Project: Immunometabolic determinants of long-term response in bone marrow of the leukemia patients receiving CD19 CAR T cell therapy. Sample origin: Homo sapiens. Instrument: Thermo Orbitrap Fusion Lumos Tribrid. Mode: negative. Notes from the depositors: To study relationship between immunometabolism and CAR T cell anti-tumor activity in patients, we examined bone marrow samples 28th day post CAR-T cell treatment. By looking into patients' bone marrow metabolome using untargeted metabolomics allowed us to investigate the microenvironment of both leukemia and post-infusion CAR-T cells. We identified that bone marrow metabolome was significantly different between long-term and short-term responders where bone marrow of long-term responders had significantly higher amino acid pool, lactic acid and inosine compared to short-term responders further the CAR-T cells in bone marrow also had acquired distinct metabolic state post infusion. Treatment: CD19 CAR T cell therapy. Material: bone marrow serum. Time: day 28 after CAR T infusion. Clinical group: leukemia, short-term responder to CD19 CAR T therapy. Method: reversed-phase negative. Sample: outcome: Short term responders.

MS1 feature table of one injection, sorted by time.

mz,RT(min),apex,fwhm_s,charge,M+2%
470.8177,13.10,8.4e5,5,-,-
540.8011,13.10,8.4e5,5,1,-
539.8034,13.10,7.6e5,5,-,-
279.8946,13.10,5.7e5,5,-,-
453.8431,13.10,3.5e5,5,-,-
940.1143,13.10,3.2e5,8,1,62
137.8924,13.10,3.1e5,8,-,-
618.7485,13.10,2.7e5,3,-,-
475.8092,13.10,2.5e5,4,-,-
602.7718,13.10,2.2e5,5,-,-
687.7345,13.10,1.9e5,2,-,-
688.7323,13.10,1.9e5,2,-,-
515.0151,13.10,1.8e5,16,-,-
345.8342,13.11,1.1e6,13,-,-
324.8824,13.11,8.0e5,6,-,-
304.9142,13.11,6.2e5,6,-,-
391.8720,13.11,4.1e5,6,-,-
183.8979,13.11,3.3e5,11,-,-
452.8448,13.11,3.0e5,5,-,-
538.8053,13.11,2.7e5,6,-,-
346.9947,13.11,2.0e5,18,-,-
326.8799,13.11,1.9e5,3,-,-
229.9161,13.12,2.1e5,12,-,-
146.9612,13.13,7.0e5,12,-,-
337.8619,13.13,3.7e5,10,-,-
390.8732,13.13,3.5e5,12,-,-
139.9081,13.13,2.8e5,13,-,-
283.0010,13.13,2.3e5,11,-,-
939.1163,13.13,2.2e5,6,-,-
364.8427,13.13,2.1e5,9,-,-
922.1422,13.13,2.0e5,6,-,-
188.9980,13.13,2.0e5,20,-,-
379.0017,13.13,1.9e5,14,-,-
791.1856,13.14,1.3e6,9,-,-
132.8678,13.14,1.2e6,16,-,-
382.8089,13.14,5.8e5,8,-,-
773.2136,13.14,5.7e5,8,1,-
790.1871,13.14,5.5e5,9,-,-
772.2146,13.14,4.7e5,8,-,-
319.0020,13.14,2.2e5,21,-,-
619.0216,13.14,2.1e5,14,-,-
383.0142,13.14,2.1e5,11,-,-
399.0091,13.14,2.0e5,20,-,-
437.0239,13.14,1.8e5,15,-,-
370.9950,13.14,1.8e5,8,-,-
762.5084,13.15,4.6e5,14,-,-
853.5787,13.15,4.3e5,13,-,-
616.3627,13.15,3.4e5,8,-,-
291.0075,13.15,2.9e5,18,-,-
857.6095,13.15,2.6e5,11,-,-
336.8035,13.15,2.5e5,5,-,-
383.8075,13.15,2.3e5,8,-,-
355.0201,13.15,2.1e5,10,-,-
832.6018,13.15,5.9e5,14,-,-
744.5556,13.15,3.5e5,12,-,-
384.8056,13.15,3.0e5,8,-,-
582.2355,13.15,2.7e5,6,-,-
381.8108,13.15,2.4e5,7,-,-
388.8421,13.15,2.3e5,11,-,-
256.2363,13.15,2.2e5,11,-,-
329.9018,13.15,2.0e5,13,-,-
317.0054,13.15,2.0e5,19,-,-
553.0121,13.15,1.9e5,15,-,-
583.2336,13.16,5.6e5,9,1,-
352.8655,13.16,5.1e5,12,-,-
860.1715,13.16,3.6e5,7,1,-
859.1727,13.16,3.3e5,9,-,-
405.0177,13.16,2.0e5,15,-,-
329.1607,13.16,1.9e5,11,-,-
543.0092,13.16,1.8e5,12,-,-
642.2570,13.17,5.7e5,8,-,-
767.5430,13.17,2.7e5,16,-,-
1138.5881,13.17,2.3e5,6,1,-
255.2329,13.18,1.1e6,9,-,-
670.2897,13.18,9.4e5,10,1,-
824.5455,13.18,8.1e5,14,1,-
508.3408,13.18,5.3e5,12,-,-
324.8707,13.18,3.2e5,11,-,-
770.5707,13.18,2.4e5,12,1,-
178.2994,13.18,2.3e5,5,-,-
590.3470,13.18,2.2e5,14,-,-
692.2586,13.18,2.1e5,10,-,-
833.6071,13.18,1.9e5,15,-,-
802.5601,13.19,1.2e6,14,1,-
745.5519,13.19,1.0e6,12,1,-
800.5451,13.19,9.6e5,13,1,-
852.5741,13.19,8.7e5,12,-,-
612.2617,13.19,8.1e5,9,1,-
711.2428,13.19,7.7e5,9,1,-
362.8754,13.19,7.2e5,18,1,-
681.2594,13.19,6.9e5,8,1,-
727.2650,13.19,6.7e5,8,1,-
710.2440,13.19,6.0e5,8,-,-
238.0774,13.19,5.7e5,48,2,-
173.0455,13.19,5.5e5,18,-,-
564.3309,13.19,5.2e5,14,1,-
719.5351,13.19,4.5e5,10,1,-
481.2578,13.19,3.9e5,10,-,-
351.8675,13.19,3.7e5,14,-,-
189.9316,13.19,3.7e5,28,-,-
